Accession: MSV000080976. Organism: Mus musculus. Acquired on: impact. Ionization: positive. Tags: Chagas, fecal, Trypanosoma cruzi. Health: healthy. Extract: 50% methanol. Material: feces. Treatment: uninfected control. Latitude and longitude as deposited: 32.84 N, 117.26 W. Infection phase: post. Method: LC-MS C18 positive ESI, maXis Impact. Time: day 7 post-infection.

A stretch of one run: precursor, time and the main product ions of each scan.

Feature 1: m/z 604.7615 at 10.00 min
[87.0494,492]
[108.0892,639]
[115.0795,520]
[117.0950,708]
[157.1102,427]
[166.1308,315]
[175.1386,801]
[233.1752,421]
[331.2121,337]
[375.2389,278]
[389.2513,904]
[429.2799,360]
[433.2781,367]
[447.2930,999]
[448.2962,315]
[477.3014,380]
[505.3326,624]
[563.3774,699]

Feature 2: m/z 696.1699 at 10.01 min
[117.0955,122]
[157.1259,75]
[175.1365,126]
[351.2258,63]
[380.2440,96]
[389.2527,104]
[425.2670,66]
[447.2924,136]
[497.3070,65]
[505.3377,126]
[563.3764,93]
[621.4201,109]
[679.4592,86]
[692.4588,813]
[692.7945,999]
[693.1318,749]
[693.4627,234]
[693.7949,118]

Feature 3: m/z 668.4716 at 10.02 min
[87.0483,334]
[99.0855,361]
[108.0890,253]
[115.0798,385]
[117.0947,999]
[157.1245,417]
[175.1357,485]
[233.1780,289]
[313.2030,293]
[371.2411,288]
[389.2543,526]
[429.2867,250]
[435.2580,304]
[447.2943,566]
[505.3371,452]
[563.3759,368]
[621.4241,275]
[666.4493,287]

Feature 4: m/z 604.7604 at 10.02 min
[99.0849,595]
[108.0906,999]
[115.0798,495]
[117.0934,729]
[175.1365,536]
[331.2102,371]
[389.2522,927]
[431.2773,422]
[433.2821,487]
[447.2920,953]
[489.3224,394]
[491.3226,505]
[505.3350,430]
[549.3632,399]
[563.3751,525]

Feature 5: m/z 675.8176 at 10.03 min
[117.0953,124]
[175.1375,173]
[374.2298,92]
[380.2493,93]
[389.2541,122]
[403.2540,148]
[409.2696,119]
[432.2726,137]
[447.2947,175]
[461.2906,132]
[467.3067,115]
[490.3132,102]
[519.3377,90]
[653.7774,90]
[673.4597,169]
[673.7096,121]
[673.9567,673]
[674.2075,999]

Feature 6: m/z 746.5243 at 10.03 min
[87.0483,270]
[99.0856,287]
[108.0901,353]
[115.0790,391]
[117.0951,999]
[133.0900,242]
[157.1264,494]
[175.1353,687]
[233.1767,354]
[505.3350,291]
[563.3809,214]
[621.4131,220]
[737.5034,223]
[743.2576,217]
[743.4993,656]
[743.7518,570]
[744.0057,672]
[744.2511,390]

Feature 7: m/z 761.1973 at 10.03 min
[117.0950,666]
[175.1354,563]
[380.2469,510]
[380.7493,447]
[409.2693,762]
[409.7738,554]
[438.2904,999]
[438.7932,621]
[447.2909,749]
[467.3080,780]
[467.8136,641]
[496.3301,839]
[496.8332,756]
[525.3493,498]
[525.8538,573]
[554.3747,517]
[554.8754,490]
[737.5023,455]

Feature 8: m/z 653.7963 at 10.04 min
[87.0487,258]
[99.0850,250]
[108.0901,408]
[115.0787,362]
[117.0946,637]
[133.0904,216]
[157.1257,349]
[175.1346,410]
[233.1773,240]
[371.2422,193]
[389.2532,342]
[391.2316,242]
[405.2484,190]
[446.2857,191]
[447.2943,378]
[505.3354,372]
[651.9414,754]
[652.1937,999]

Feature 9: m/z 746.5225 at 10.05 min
[99.0848,584]
[115.0790,662]
[117.0946,999]
[133.0908,409]
[157.1255,376]
[175.1364,853]
[233.1777,460]
[447.2921,400]
[505.3333,406]
[621.4250,384]
[692.4589,435]
[737.5012,340]
[743.0035,395]
[743.2553,342]
[743.4913,768]
[743.7507,842]
[743.9984,592]
[744.4946,477]

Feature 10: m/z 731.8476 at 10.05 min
[87.0479,308]
[99.0850,511]
[108.0901,341]
[117.0953,999]
[133.0899,383]
[157.1253,396]
[419.2621,338]
[447.2894,347]
[623.4001,331]
[677.4517,459]
[677.7763,326]
[682.7939,357]
[683.1277,412]
[709.4671,318]
[712.1457,363]
[728.4905,318]
[728.8040,446]
[729.1489,313]

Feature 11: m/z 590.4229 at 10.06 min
[87.0488,170]
[108.0908,165]
[115.0790,290]
[117.0947,378]
[137.1096,167]
[157.1261,288]
[175.1355,241]
[389.2551,279]
[409.2765,174]
[429.2845,193]
[447.2924,361]
[467.3139,158]
[505.3349,169]
[563.3781,213]
[587.3937,231]
[587.5532,999]
[587.6423,230]
[588.5519,353]

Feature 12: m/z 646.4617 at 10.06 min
[115.0779,557]
[117.0955,999]
[157.1267,566]
[175.1356,522]
[380.2494,551]
[388.2451,482]
[389.2524,860]
[405.2490,568]
[417.2696,548]
[438.2867,519]
[446.2867,747]
[447.2921,900]
[475.3071,595]
[505.3372,596]
[643.4243,924]
[643.7641,621]
[644.0958,821]
[644.4321,522]

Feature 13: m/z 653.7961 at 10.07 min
[99.0842,175]
[108.0893,228]
[115.0800,236]
[117.0950,427]
[157.1269,210]
[175.1365,419]
[233.1764,185]
[313.1983,222]
[389.2527,387]
[391.2321,208]
[405.2459,182]
[446.2854,177]
[447.2963,374]
[505.3364,319]
[563.3782,312]
[621.4145,273]
[651.9397,624]
[652.1935,999]

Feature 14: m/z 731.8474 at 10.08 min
[99.0851,499]
[108.0903,388]
[115.0799,729]
[117.0967,999]
[133.0902,516]
[157.1271,592]
[175.1357,605]
[233.1776,439]
[381.2357,387]
[388.2461,379]
[461.2958,367]
[677.4465,535]
[677.7842,395]
[678.1174,401]
[679.4673,403]
[693.7062,413]
[693.9540,413]
[709.4729,391]

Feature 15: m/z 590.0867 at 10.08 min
[108.0890,383]
[117.0950,577]
[157.1241,474]
[175.1348,487]
[186.1270,276]
[233.1766,379]
[313.2026,357]
[351.2275,280]
[389.2563,976]
[429.2837,317]
[447.2951,983]
[467.8154,276]
[491.3233,327]
[505.3366,521]
[563.3769,598]
[587.3900,588]
[587.5472,999]
[588.5543,712]

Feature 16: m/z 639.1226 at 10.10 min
[87.0478,379]
[108.0897,446]
[115.0794,588]
[117.0951,991]
[157.1272,453]
[175.1368,736]
[233.1772,411]
[313.1998,450]
[389.2536,619]
[447.2947,668]
[505.3366,469]
[621.4188,471]
[635.4214,456]
[635.6722,999]
[635.9271,442]
[636.9388,880]
[637.1826,688]
[637.4362,679]

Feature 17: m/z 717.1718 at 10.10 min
[87.0473,580]
[99.0856,583]
[115.0797,427]
[117.0949,999]
[133.0898,460]
[157.1257,514]
[175.1365,894]
[177.1166,501]
[233.1784,493]
[405.2474,421]
[447.2974,626]
[468.2999,429]
[621.4130,506]
[668.1212,447]
[679.4628,500]
[695.4557,495]
[714.4786,454]
[715.4653,695]

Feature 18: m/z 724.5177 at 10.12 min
[117.0941,302]
[175.1355,221]
[447.2815,272]
[476.2984,241]
[563.3704,201]
[668.1173,547]
[668.4530,509]
[668.7852,310]
[669.1199,217]
[702.1418,292]
[702.4783,412]
[702.8079,194]
[721.4848,999]
[721.7391,949]
[721.9883,782]
[722.1454,235]
[722.2407,555]
[722.4861,442]

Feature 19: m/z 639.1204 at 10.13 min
[87.0483,550]
[99.0857,462]
[108.0903,438]
[115.0790,492]
[117.0944,601]
[157.1263,512]
[175.1367,578]
[233.1789,463]
[389.2501,799]
[409.2706,439]
[447.2943,806]
[505.3392,848]
[563.3740,433]
[621.4174,708]
[635.6689,797]
[636.9357,673]
[637.1924,999]
[637.4276,787]

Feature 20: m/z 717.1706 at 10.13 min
[87.0482,645]
[99.0849,654]
[115.0792,876]
[117.0951,999]
[133.0904,542]
[157.1259,768]
[175.1354,647]
[233.1781,586]
[305.1611,470]
[389.2530,759]
[417.2672,424]
[425.2679,627]
[439.2783,516]
[447.2973,873]
[504.3310,498]
[505.3358,514]
[563.3734,656]
[679.4604,579]

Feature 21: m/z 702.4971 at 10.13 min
[89.0641,165]
[99.0845,252]
[108.0902,278]
[115.0785,169]
[117.0949,479]
[133.0899,190]
[157.1254,277]
[175.1365,353]
[233.1776,249]
[419.2644,199]
[447.3003,168]
[699.4732,581]
[699.7219,999]
[699.9756,659]
[700.2273,367]
[700.4670,281]
[700.7136,210]
[700.9486,229]

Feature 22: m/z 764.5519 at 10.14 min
[117.0949,76]
[409.2679,123]
[438.2852,58]
[447.2962,72]
[467.3139,86]
[496.3350,63]
[525.3513,80]
[621.4178,58]
[737.5025,76]
[746.1679,107]
[746.5013,104]
[760.8414,641]
[761.1761,999]
[761.5123,904]
[761.8454,490]
[762.1836,206]
[762.5108,82]
[762.8383,62]

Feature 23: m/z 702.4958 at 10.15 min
[108.0890,185]
[115.0792,324]
[117.0949,493]
[133.0896,224]
[157.1240,302]
[175.1369,361]
[233.1802,246]
[447.2950,261]
[505.3378,292]
[621.4188,237]
[679.4587,237]
[699.4728,999]
[699.7233,862]
[699.8109,196]
[699.9724,790]
[700.2256,490]
[700.4717,373]
[700.7048,186]

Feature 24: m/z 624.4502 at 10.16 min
[87.0490,52]
[108.0908,57]
[115.0790,40]
[117.0947,75]
[157.1254,50]
[166.1321,38]
[175.1362,44]
[233.1780,47]
[361.2200,33]
[389.2544,40]
[447.2968,49]
[477.9905,56]
[505.3323,31]
[540.0048,94]
[558.0165,36]
[621.4172,68]
[622.0296,999]
[622.4219,49]

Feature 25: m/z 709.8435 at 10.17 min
[117.0955,948]
[133.0904,506]
[175.1367,917]
[363.2000,515]
[389.2515,738]
[396.2440,535]
[425.2657,625]
[447.2956,777]
[483.3070,540]
[505.3373,503]
[512.3281,502]
[653.4375,797]
[653.7783,999]
[654.1151,492]
[687.4685,721]
[687.7946,957]
[707.4689,850]
[707.7997,767]

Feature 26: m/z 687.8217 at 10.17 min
[108.0895,330]
[115.0782,194]
[117.0942,294]
[157.1262,194]
[175.1359,341]
[233.1766,248]
[447.2935,202]
[505.3280,171]
[671.4379,186]
[671.6972,213]
[671.9435,299]
[684.4631,201]
[684.7184,592]
[684.9669,880]
[685.2096,999]
[685.4640,781]
[685.7122,477]
[685.9674,234]

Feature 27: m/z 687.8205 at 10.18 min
[99.0836,213]
[108.0895,298]
[115.0792,327]
[117.0948,534]
[157.1245,245]
[175.1353,307]
[389.2520,225]
[391.2313,260]
[563.3779,236]
[621.4142,232]
[651.4308,238]
[671.6858,261]
[684.4655,389]
[684.7180,490]
[684.9656,984]
[685.2107,999]
[685.4602,925]
[685.7141,446]

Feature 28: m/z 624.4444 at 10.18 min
[99.0855,32]
[108.0899,65]
[117.0954,69]
[157.1245,77]
[166.1325,35]
[175.1366,70]
[233.1785,36]
[380.2492,33]
[389.2500,70]
[438.2894,29]
[447.2951,65]
[477.9909,33]
[505.3344,76]
[540.0074,109]
[558.0124,35]
[563.3770,59]
[621.4165,100]
[622.0288,999]

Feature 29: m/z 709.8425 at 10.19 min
[175.1359,409]
[363.2020,474]
[389.2500,386]
[409.2643,359]
[425.2658,335]
[447.2935,726]
[454.2850,436]
[454.7833,319]
[483.3075,603]
[505.3324,375]
[512.3245,467]
[541.3494,373]
[687.4617,883]
[687.7997,999]
[688.1314,745]
[688.4672,614]
[707.4662,658]
[707.7950,478]

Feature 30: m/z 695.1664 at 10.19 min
[117.0942,999]
[175.1363,804]
[377.2155,791]
[389.2513,794]
[403.2489,898]
[409.2666,652]
[432.2690,908]
[447.2925,791]
[461.2951,616]
[490.3125,724]
[505.3351,686]
[548.3545,639]
[638.7610,823]
[639.0978,694]
[639.4332,830]
[692.1214,817]
[693.1277,613]
[693.4530,981]

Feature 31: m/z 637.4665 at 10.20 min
[117.0952,480]
[175.1353,305]
[233.1786,225]
[371.2402,194]
[389.2496,311]
[424.2720,288]
[447.2924,320]
[482.3141,261]
[505.3314,403]
[563.3754,287]
[621.4172,349]
[634.0880,201]
[634.4279,284]
[634.9141,759]
[635.1645,999]
[635.4185,776]
[635.6671,535]
[635.9185,220]

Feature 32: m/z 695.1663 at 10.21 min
[99.0853,491]
[117.0940,974]
[133.0906,664]
[175.1365,528]
[374.2290,511]
[377.2180,545]
[380.2456,559]
[389.2526,726]
[403.2511,703]
[409.2708,573]
[410.2632,482]
[432.2723,635]
[447.2955,815]
[461.2945,999]
[490.3133,563]
[505.3392,503]
[548.3525,552]
[693.4568,833]

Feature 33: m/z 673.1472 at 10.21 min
[87.0491,110]
[99.0852,112]
[108.0894,158]
[115.0783,134]
[117.0950,171]
[157.1254,97]
[175.1364,217]
[233.1759,87]
[389.2531,159]
[391.2338,80]
[429.2855,104]
[447.2916,154]
[505.3355,104]
[563.3737,91]
[653.7708,77]
[660.4349,88]
[669.4496,101]
[671.4399,999]

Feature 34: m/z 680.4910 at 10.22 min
[115.0779,434]
[117.0943,787]
[175.1368,601]
[233.1783,426]
[389.2540,458]
[391.2315,370]
[409.2667,450]
[439.2808,486]
[446.2898,382]
[447.2932,549]
[468.3029,565]
[505.3342,527]
[526.3426,411]
[677.4537,693]
[677.7847,452]
[678.1169,365]
[678.4462,999]
[678.9407,419]

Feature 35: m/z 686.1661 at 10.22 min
[115.0792,224]
[117.0951,395]
[157.1260,331]
[175.1355,266]
[389.2514,195]
[447.2952,296]
[505.3383,252]
[563.3755,194]
[621.4155,235]
[682.4589,478]
[682.6942,335]
[682.7893,999]
[682.9508,373]
[683.1256,876]
[683.1985,347]
[683.4568,557]
[683.7875,232]
[684.4661,238]

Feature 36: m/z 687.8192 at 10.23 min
[117.0949,810]
[389.2526,746]
[439.2782,514]
[447.2948,788]
[468.3049,628]
[497.3200,529]
[505.3370,999]
[563.3746,843]
[621.4207,495]
[679.4578,535]
[681.4493,598]
[684.4638,593]
[684.7211,777]
[684.9644,845]
[685.2137,918]
[685.4638,908]
[685.7175,584]
[685.9622,632]

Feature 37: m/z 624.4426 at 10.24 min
[117.0940,60]
[233.1768,39]
[389.2529,58]
[402.2649,52]
[431.2830,40]
[447.2952,84]
[489.3221,48]
[505.3391,67]
[540.0091,88]
[549.3622,41]
[558.0151,40]
[563.3845,64]
[621.4174,106]
[622.0302,999]
[622.4268,43]

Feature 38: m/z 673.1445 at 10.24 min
[87.0488,167]
[99.0845,214]
[108.0899,186]
[115.0800,175]
[117.0942,357]
[157.1262,199]
[175.1358,406]
[371.2419,168]
[389.2545,357]
[405.2466,200]
[417.2675,148]
[438.2906,148]
[447.2944,317]
[505.3377,292]
[563.3789,206]
[621.4156,173]
[651.4280,147]
[671.4409,999]

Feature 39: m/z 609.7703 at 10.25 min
[87.0478,627]
[99.0860,388]
[108.0910,973]
[115.0801,362]
[117.0946,934]
[157.1255,600]
[166.1302,410]
[175.1358,570]
[186.1280,369]
[313.2004,408]
[389.2513,767]
[438.2939,471]
[447.2975,954]
[448.2971,537]
[467.3134,519]
[496.3277,367]
[505.3376,958]
[563.3797,999]

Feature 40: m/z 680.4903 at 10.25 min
[117.0948,909]
[175.1363,600]
[177.1167,458]
[233.1781,460]
[380.2472,536]
[381.2375,615]
[389.2533,701]
[409.2701,643]
[410.2617,879]
[438.2894,618]
[439.2817,805]
[447.2971,999]
[467.3112,627]
[468.3025,822]
[497.3229,694]
[505.3369,536]
[677.4508,549]
[678.4462,589]

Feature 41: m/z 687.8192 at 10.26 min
[117.0946,884]
[380.2497,612]
[389.2533,890]
[410.2597,779]
[438.2899,652]
[439.2812,712]
[447.2955,868]
[468.3052,711]
[497.3189,746]
[505.3358,999]
[563.3832,807]
[621.4119,791]
[672.7911,766]
[679.4603,902]
[684.7144,672]
[684.9689,776]
[685.2186,875]
[685.4631,703]

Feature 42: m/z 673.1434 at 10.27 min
[99.0851,314]
[115.0785,322]
[117.0947,624]
[157.1248,284]
[175.1359,492]
[233.1773,296]
[313.2002,299]
[347.2089,266]
[388.2475,273]
[389.2513,500]
[405.2471,262]
[409.2706,358]
[446.2884,291]
[447.2930,525]
[505.3356,555]
[563.3763,358]
[621.4167,335]
[671.4406,999]

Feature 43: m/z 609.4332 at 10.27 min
[87.0493,337]
[117.0940,416]
[157.1271,347]
[175.1353,664]
[233.1759,411]
[380.2479,370]
[389.2504,727]
[409.2699,338]
[447.2931,999]
[467.3108,439]
[496.3313,350]
[505.3356,853]
[563.3776,569]

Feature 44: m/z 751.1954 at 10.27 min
[99.0846,366]
[117.0954,999]
[133.0882,393]
[157.1258,437]
[175.1354,465]
[186.1298,350]
[447.2937,533]
[453.2942,376]
[563.3755,366]
[621.4174,376]
[673.4551,437]
[696.7958,485]
[708.2189,389]
[736.1589,418]
[736.4960,353]
[737.5054,403]
[747.5071,561]
[749.5174,722]

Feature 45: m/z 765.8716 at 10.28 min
[87.0499,31]
[115.0788,33]
[117.0957,83]
[175.1380,34]
[233.1775,44]
[389.2495,33]
[447.2933,41]
[467.3040,42]
[505.3420,33]
[563.3647,34]
[679.4635,36]
[687.4678,33]
[687.8020,44]
[737.5032,37]
[750.8384,56]
[751.1697,64]
[751.5079,43]
[764.1953,999]

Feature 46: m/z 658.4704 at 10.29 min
[87.0479,417]
[99.0837,337]
[108.0897,501]
[115.0799,389]
[117.0953,999]
[157.1259,418]
[175.1355,452]
[233.1793,354]
[389.2501,464]
[447.2968,645]
[453.2975,361]
[467.3092,366]
[482.3148,372]
[505.3332,517]
[621.4177,441]
[656.4241,468]
[656.6786,344]
[656.9296,365]

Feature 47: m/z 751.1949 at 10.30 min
[115.0798,442]
[117.0952,575]
[157.1248,523]
[175.1385,494]
[186.1287,427]
[389.2518,440]
[505.3295,634]
[549.3595,398]
[563.3710,701]
[621.4128,557]
[673.1309,432]
[679.4593,412]
[708.2154,450]
[708.7147,396]
[736.1618,518]
[736.4943,999]
[747.4968,562]
[749.5287,466]

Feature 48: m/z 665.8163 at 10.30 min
[117.0946,235]
[388.2440,221]
[389.2550,230]
[405.2470,158]
[409.2690,225]
[417.2655,179]
[438.2881,190]
[446.2875,209]
[447.2946,275]
[475.3077,174]
[475.8112,157]
[504.3283,193]
[505.3350,166]
[662.9453,655]
[663.1996,999]
[663.4468,937]
[663.7003,467]
[663.9467,154]

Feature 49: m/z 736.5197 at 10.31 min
[87.0484,469]
[99.0838,429]
[108.0892,375]
[115.0818,437]
[117.0945,606]
[133.0893,402]
[175.1370,680]
[439.2804,585]
[468.2967,435]
[475.3087,384]
[687.4648,494]
[695.4529,483]
[697.4628,454]
[721.4875,553]
[732.7426,479]
[732.9898,842]
[733.2422,999]
[733.4871,562]

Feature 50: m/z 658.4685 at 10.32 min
[87.0492,535]
[117.0953,936]
[157.1265,475]
[175.1366,640]
[371.2423,431]
[389.2528,670]
[395.2547,436]
[419.2603,503]
[438.2888,498]
[447.2962,999]
[453.2966,434]
[467.3088,450]
[477.3020,386]
[482.3156,523]
[505.3363,816]
[540.3575,367]
[563.3787,609]
[621.4166,500]

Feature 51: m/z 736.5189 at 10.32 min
[117.0942,999]
[133.0899,391]
[157.1275,584]
[175.1359,556]
[233.1769,427]
[431.2778,398]
[433.2809,392]
[447.2957,427]
[453.2967,374]
[454.2848,403]
[468.2982,451]
[475.3099,387]
[697.4451,421]
[721.4886,473]
[732.7504,376]
[732.9961,994]
[733.2452,772]
[733.4918,500]

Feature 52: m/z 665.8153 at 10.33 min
[117.0954,140]
[388.2460,162]
[389.2524,267]
[417.2657,193]
[438.2872,175]
[446.2874,212]
[447.2953,266]
[467.3105,160]
[475.3112,165]
[475.8114,145]
[504.3260,161]
[505.3358,190]
[662.9490,731]
[663.2001,999]
[663.4509,996]
[663.7001,492]
[663.9484,221]
[664.1951,173]

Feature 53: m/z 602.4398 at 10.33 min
[117.0946,571]
[175.1354,466]
[313.2004,328]
[331.2108,378]
[351.2274,462]
[371.2443,308]
[380.2482,606]
[389.2537,772]
[409.2704,921]
[409.7733,432]
[438.2892,808]
[438.7913,444]
[447.2961,999]
[467.3101,590]
[496.8330,360]
[505.3365,540]
[525.3560,318]
[563.3765,326]

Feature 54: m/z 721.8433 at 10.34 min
[87.0483,614]
[99.0851,418]
[108.0903,404]
[115.0807,405]
[117.0947,915]
[133.0896,423]
[157.1266,472]
[175.1380,663]
[389.2540,463]
[419.2651,446]
[424.2754,488]
[446.2861,543]
[447.2977,456]
[679.4602,420]
[718.9648,501]
[719.2176,908]
[719.4769,999]
[719.7318,403]

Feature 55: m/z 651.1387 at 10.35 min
[117.0951,571]
[361.2243,321]
[366.2347,317]
[380.2488,350]
[389.2545,558]
[395.2527,445]
[409.2709,507]
[424.2744,413]
[438.2928,401]
[447.2956,546]
[453.2951,459]
[453.7977,308]
[467.3139,420]
[477.3048,324]
[482.3147,497]
[482.8176,314]
[505.3382,301]
[649.4273,999]

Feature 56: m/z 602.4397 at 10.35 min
[117.0957,340]
[175.1370,323]
[313.2005,271]
[351.2264,395]
[371.2427,364]
[380.2479,388]
[380.7503,343]
[389.2512,638]
[409.2723,596]
[409.7707,461]
[438.2906,528]
[438.7935,277]
[447.2937,999]
[448.3007,254]
[467.3106,567]
[496.3334,386]
[505.3352,307]
[563.3803,235]

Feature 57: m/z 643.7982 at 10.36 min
[87.0497,174]
[99.0844,191]
[108.0906,259]
[115.0787,164]
[117.0952,330]
[137.1107,132]
[175.1362,301]
[389.2525,236]
[433.2800,177]
[447.2980,311]
[505.3376,175]
[563.3777,159]
[621.4180,156]
[640.9356,824]
[641.1859,999]
[641.4386,924]
[641.6895,447]
[641.9380,244]

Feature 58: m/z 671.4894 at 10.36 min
[371.2423,110]
[389.2489,153]
[405.2476,98]
[409.2701,94]
[417.2690,87]
[446.2862,111]
[447.2970,146]
[467.3093,124]
[475.3075,134]
[505.3332,124]
[563.3740,151]
[621.4234,120]
[667.4433,160]
[667.7808,557]
[668.1156,999]
[668.4501,844]
[668.7845,253]
[669.1198,119]

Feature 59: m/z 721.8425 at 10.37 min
[99.0847,773]
[117.0960,999]
[157.1265,553]
[175.1367,562]
[389.2557,589]
[409.2696,493]
[432.2717,540]
[433.2803,485]
[447.2937,861]
[461.2935,512]
[505.3377,898]
[519.3354,472]
[563.3776,485]
[621.4198,634]
[719.2291,497]
[719.4777,652]

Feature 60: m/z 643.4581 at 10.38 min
[87.0487,102]
[108.0899,169]
[115.0788,97]
[117.0947,284]
[137.1110,135]
[175.1362,176]
[375.2394,109]
[389.2525,107]
[402.2631,123]
[409.2689,99]
[447.2930,260]
[505.3359,222]
[621.4263,124]
[640.9352,724]
[641.1879,999]
[641.4385,650]
[641.6873,442]
[641.9333,199]
